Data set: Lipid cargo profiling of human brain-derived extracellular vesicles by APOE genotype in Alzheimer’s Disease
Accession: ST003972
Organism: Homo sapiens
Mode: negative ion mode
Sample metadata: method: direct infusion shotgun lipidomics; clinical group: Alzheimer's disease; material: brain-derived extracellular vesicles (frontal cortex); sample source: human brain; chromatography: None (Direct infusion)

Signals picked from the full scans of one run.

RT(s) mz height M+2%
2 870.555 6.9e4 -
2 868.608 5.6e4 -
2 916.619 5.5e4 -
3 870.516 6.4e4 -
3 855.525 7.1e4 -
3 770.571 6.9e4 -
4 870.624 7.0e4 -
4 882.555 7.1e4 -
4 875.930 6.3e4 -
5 830.593 7.3e4 -
5 660.554 6.7e4 -
5 773.554 7.0e4 -
6 965.562 7.2e4 -
6 804.569 6.0e4 -
6 761.554 6.6e4 -
6 916.619 6.6e4 -
9 817.504 6.6e4 -
9 910.641 5.9e4 -
10 781.521 7.1e4 -
10 891.690 7.2e4 -
10 816.613 6.3e4 -
10 805.541 6.0e4 -
11 912.568 7.2e4 -
12 851.529 6.8e4 -
13 925.927 6.7e4 -
13 808.057 6.3e4 -
13 644.961 5.4e4 -
14 785.511 7.0e4 -
14 770.572 7.1e4 -
14 709.945 6.9e4 -
14 817.505 6.7e4 -
14 850.524 6.3e4 -
14 852.643 5.4e4 -
15 561.109 6.6e4 -
15 752.536 6.4e4 -
15 698.513 5.8e4 -
16 820.486 5.8e4 -
18 756.555 7.0e4 -
19 872.640 6.5e4 -
20 947.515 6.9e4 -
20 805.542 6.7e4 -
20 828.563 6.5e4 -
20 870.515 6.2e4 -
20 780.590 5.9e4 -
20 900.528 5.7e4 -
21 718.539 7.1e4 -
21 783.536 5.4e4 -
21 830.593 7.2e4 -
21 700.485 6.2e4 -
22 723.479 5.5e4 -
23 562.315 5.5e4 -
24 871.535 6.8e4 -
24 826.559 6.5e4 -
24 729.545 5.4e4 -
24 805.521 5.3e4 -
25 842.935 7.0e4 -
26 828.578 7.3e4 -
26 850.524 7.2e4 -
26 743.503 6.3e4 -
26 715.572 6.2e4 -
27 876.652 5.3e4 -
28 781.521 6.8e4 -
28 608.286 6.4e4 -
28 698.472 5.2e4 -
29 694.957 6.5e4 -
29 975.785 7.0e4 -
29 594.964 6.7e4 -
30 574.498 7.3e4 -
30 765.553 6.4e4 -
31 900.527 6.4e4 -
31 725.477 6.4e4 -
31 819.633 5.1e4 -
31 627.532 6.8e4 -
32 727.529 6.1e4 -
32 782.548 6.3e4 -
33 632.493 7.0e4 -
33 841.537 6.1e4 -
33 872.843 7.3e4 -
33 587.319 7.0e4 -
33 878.522 6.3e4 -
34 899.531 6.6e4 -
34 830.593 6.1e4 -
34 634.337 5.9e4 -
34 755.580 5.6e4 -
35 842.935 7.1e4 -
35 854.556 5.0e4 -
37 700.486 5.6e4 -
38 900.527 5.6e4 -
38 891.690 6.8e4 -
38 644.503 6.7e4 -
38 827.493 6.7e4 -
38 715.569 6.2e4 -
38 753.505 5.9e4 -
38 828.507 5.7e4 -
39 562.315 7.2e4 -
39 725.939 6.6e4 -
39 594.342 6.6e4 -
39 724.529 6.3e4 -
40 729.545 6.5e4 -
40 723.981 6.3e4 -
40 968.945 6.5e4 -
40 725.477 6.3e4 -
40 608.286 5.4e4 -
41 870.660 6.3e4 -
41 653.493 6.3e4 -
41 664.348 5.8e4 -
41 845.612 6.7e4 -
41 694.957 5.0e4 -
42 804.569 7.1e4 -
42 830.593 6.4e4 -
42 870.515 7.0e4 -
42 756.592 5.6e4 -
43 621.445 7.1e4 -
43 601.461 4.7e4 -
44 892.932 4.8e4 -
44 943.804 6.7e4 -
45 838.596 6.7e4 -
45 891.689 6.0e4 -
45 770.572 5.5e4 -
46 868.608 7.0e4 -
47 632.493 6.0e4 -
47 896.566 5.3e4 -
47 965.561 7.1e4 -
47 556.305 6.9e4 -
47 735.522 6.8e4 -
48 630.208 7.3e4 -
48 772.536 7.2e4 -
48 661.547 6.2e4 -
48 872.639 6.1e4 -
48 877.509 5.9e4 -
48 558.315 5.8e4 -
48 793.559 5.6e4 -
48 819.616 7.3e4 -
48 842.935 7.2e4 -
48 886.654 6.9e4 -
48 700.485 6.4e4 -
48 671.595 6.3e4 -
48 718.531 5.9e4 -
48 591.404 5.7e4 -
48 675.943 5.0e4 -
49 698.973 6.8e4 -
49 752.535 5.1e4 -
49 780.590 4.8e4 -
49 788.582 7.3e4 -
49 902.547 6.3e4 -
49 783.536 6.0e4 -
49 787.738 5.5e4 -
49 856.500 5.4e4 -
49 958.923 5.3e4 -
50 700.989 5.5e4 -
50 573.495 5.2e4 -
50 940.831 5.9e4 -
50 581.435 5.6e4 -
51 647.467 5.4e4 -
52 602.530 6.3e4 -
52 772.536 5.9e4 -
53 559.287 4.7e4 -
54 742.941 6.7e4 -
54 916.619 5.8e4 -
54 724.529 5.5e4 -
55 918.544 6.3e4 -
55 650.368 5.7e4 -
56 793.559 6.4e4 -
56 723.519 6.2e4 -
56 755.543 7.2e4 -
56 942.928 4.5e4 -
57 774.966 7.1e4 -
57 968.945 7.1e4 -
57 854.522 6.9e4 -
57 701.997 6.1e4 -
57 623.529 5.8e4 -
57 627.532 5.4e4 -
57 760.949 5.0e4 -
58 698.472 6.7e4 -
58 570.466 5.9e4 -
58 845.612 5.1e4 -
59 830.593 6.9e4 -
59 851.528 6.5e4 -
59 975.785 6.4e4 -
59 655.564 6.3e4 -
59 725.940 5.7e4 -
60 594.342 6.5e4 -
60 602.530 6.2e4 -
60 856.645 6.9e4 -
60 715.004 6.9e4 -
61 632.492 6.7e4 -
61 876.938 6.3e4 -
61 874.675 6.2e4 -
61 735.522 5.0e4 -
61 763.511 6.7e4 -
61 872.640 5.6e4 -
61 848.595 5.2e4 -
62 878.632 7.0e4 -
62 774.965 6.2e4 -
62 709.944 6.1e4 -
62 723.518 5.8e4 -
62 650.368 4.7e4 -
62 940.831 7.0e4 -
63 725.477 6.5e4 -
63 576.955 6.4e4 -
63 740.524 6.4e4 -
63 752.535 5.5e4 -
64 780.591 7.3e4 -
64 661.548 7.0e4 -
64 742.941 6.8e4 -
64 861.597 6.6e4 -
64 860.657 6.2e4 -
64 641.351 5.9e4 -
64 832.609 5.5e4 -
65 879.672 6.6e4 -
65 804.569 5.7e4 -
65 655.564 5.5e4 -
65 790.597 6.0e4 -
66 775.937 7.1e4 -
67 805.543 6.1e4 -
67 799.533 7.0e4 -
67 846.622 6.8e4 -
67 851.563 6.4e4 -
69 918.544 5.7e4 -
69 601.324 6.7e4 -
69 709.442 6.4e4 -
70 788.583 7.0e4 -
70 871.535 7.0e4 -
70 556.305 6.9e4 -
70 975.786 6.2e4 -
70 870.552 5.5e4 -
70 789.354 5.2e4 -
70 628.563 7.0e4 -
70 572.501 6.5e4 -
70 814.598 6.2e4 -
70 711.627 5.1e4 -
71 565.334 6.6e4 -
71 947.515 5.3e4 -
71 914.541 4.6e4 -
71 968.945 6.5e4 -
71 848.596 6.4e4 -
71 810.946 5.2e4 -
72 725.477 7.1e4 -
72 861.680 7.1e4 -
72 876.938 6.6e4 -
72 811.569 6.1e4 -
72 877.509 5.4e4 -
72 807.536 7.2e4 -
72 841.537 6.6e4 -
72 842.934 6.3e4 -
72 872.641 5.3e4 -
72 910.939 4.7e4 -
73 715.004 7.2e4 -
73 700.486 6.6e4 -
73 900.527 5.7e4 -
74 826.560 7.0e4 -
74 812.509 6.6e4 -
74 583.288 4.8e4 -
75 887.659 6.0e4 -
75 784.514 7.2e4 -
76 773.554 7.1e4 -
76 851.530 4.9e4 -
77 661.547 7.0e4 -
77 851.564 6.8e4 -
77 899.530 6.6e4 -
77 845.612 6.2e4 -
77 739.005 5.8e4 -
77 871.536 5.6e4 -
77 755.579 6.3e4 -
77 836.945 5.7e4 -
77 827.562 5.3e4 -
77 561.109 5.2e4 -
78 608.286 6.1e4 -
78 755.543 6.1e4 -
78 793.504 5.7e4 -
78 664.348 5.0e4 -
78 904.950 4.4e4 -
78 868.606 7.2e4 -
78 698.974 7.0e4 -
78 861.597 6.3e4 -
78 854.522 5.8e4 -
78 804.569 5.3e4 -
78 805.521 5.2e4 -
78 558.315 4.6e4 -
79 655.564 6.8e4 -
79 641.351 6.2e4 -
79 682.574 5.4e4 -
79 742.333 5.1e4 -
80 709.442 5.8e4 -
80 783.537 4.3e4 -
80 868.952 5.8e4 -
81 627.532 7.0e4 -
81 916.522 5.0e4 -
81 817.504 6.3e4 -
81 770.954 6.0e4 -
82 609.951 7.1e4 -
82 842.935 7.1e4 -
82 872.641 5.9e4 -
82 715.572 5.9e4 -
82 900.528 5.5e4 -
82 701.997 4.3e4 -
83 739.005 6.3e4 -
83 756.555 6.0e4 -
83 861.680 6.0e4 -
83 811.569 5.4e4 -
84 671.595 5.3e4 -
84 647.466 4.9e4 -
85 916.620 7.1e4 -
85 830.553 7.1e4 -
85 711.627 6.6e4 -
85 819.553 5.7e4 -
85 661.548 6.4e4 -
85 634.337 5.7e4 -
86 601.461 7.1e4 -
86 830.520 6.5e4 -
86 570.466 6.4e4 -
86 565.334 5.9e4 -
86 628.564 5.6e4 -
86 871.536 5.0e4 -
87 556.305 6.5e4 -
87 819.615 4.8e4 -
87 816.613 5.8e4 -
88 602.530 6.4e4 -
88 918.544 5.4e4 -
89 742.334 6.2e4 -
89 772.536 7.2e4 -
89 699.981 7.0e4 -
89 931.639 6.8e4 -
89 753.505 5.9e4 -
89 787.740 5.6e4 -
90 773.554 6.2e4 -
90 799.552 5.8e4 -
91 776.944 7.1e4 -
91 752.535 5.8e4 -
91 794.951 5.6e4 -
91 745.523 5.2e4 -
92 975.836 5.8e4 -
92 729.545 7.0e4 -
92 763.511 6.2e4 -
92 698.605 5.9e4 -
92 846.622 5.7e4 -
93 790.597 7.3e4 -
93 570.466 6.8e4 -
94 725.477 7.0e4 -
94 860.537 6.4e4 -
94 614.529 7.0e4 -
94 847.628 5.6e4 -
95 783.536 6.8e4 -
95 742.941 6.7e4 -
95 805.522 4.9e4 -
95 601.461 6.0e4 -
95 830.551 5.6e4 -
96 711.627 6.4e4 -
96 692.944 6.0e4 -
97 876.652 6.5e4 -
97 942.928 7.3e4 -
97 841.537 7.0e4 -
97 793.558 6.5e4 -
97 868.608 5.5e4 -
97 804.569 5.4e4 -
98 737.998 7.2e4 -
98 671.595 6.0e4 -
98 710.952 5.6e4 -
100 560.591 6.3e4 -
100 870.660 7.0e4 -
100 832.515 6.4e4 -
100 562.315 6.1e4 -
100 776.944 5.8e4 -
101 792.938 7.1e4 -
101 900.528 6.4e4 -
101 804.956 6.0e4 -
101 587.318 5.2e4 -
102 740.523 4.9e4 -
102 975.785 7.0e4 -
102 823.566 7.0e4 -
102 723.519 6.0e4 -
102 756.556 5.5e4 -
102 826.557 5.1e4 -
103 878.632 7.2e4 -
103 818.490 6.0e4 -
103 623.529 5.1e4 -
103 778.540 7.2e4 -
103 925.812 5.7e4 -
103 848.596 5.7e4 -
104 742.942 7.2e4 -
104 851.563 5.9e4 -
104 790.597 7.3e4 -
104 841.537 6.9e4 -
104 848.502 6.0e4 -
104 861.598 5.8e4 -
105 827.563 6.3e4 -
106 868.607 6.7e4 -
106 826.558 7.3e4 -
107 737.997 6.6e4 -
107 692.944 6.6e4 -
108 647.467 6.0e4 -
108 804.569 4.9e4 -
108 826.560 6.4e4 -
108 729.545 6.3e4 -
108 986.937 6.0e4 -
109 726.947 6.9e4 -
109 819.633 6.3e4 -
109 912.568 5.6e4 -
109 841.537 5.4e4 -
109 788.582 7.0e4 -
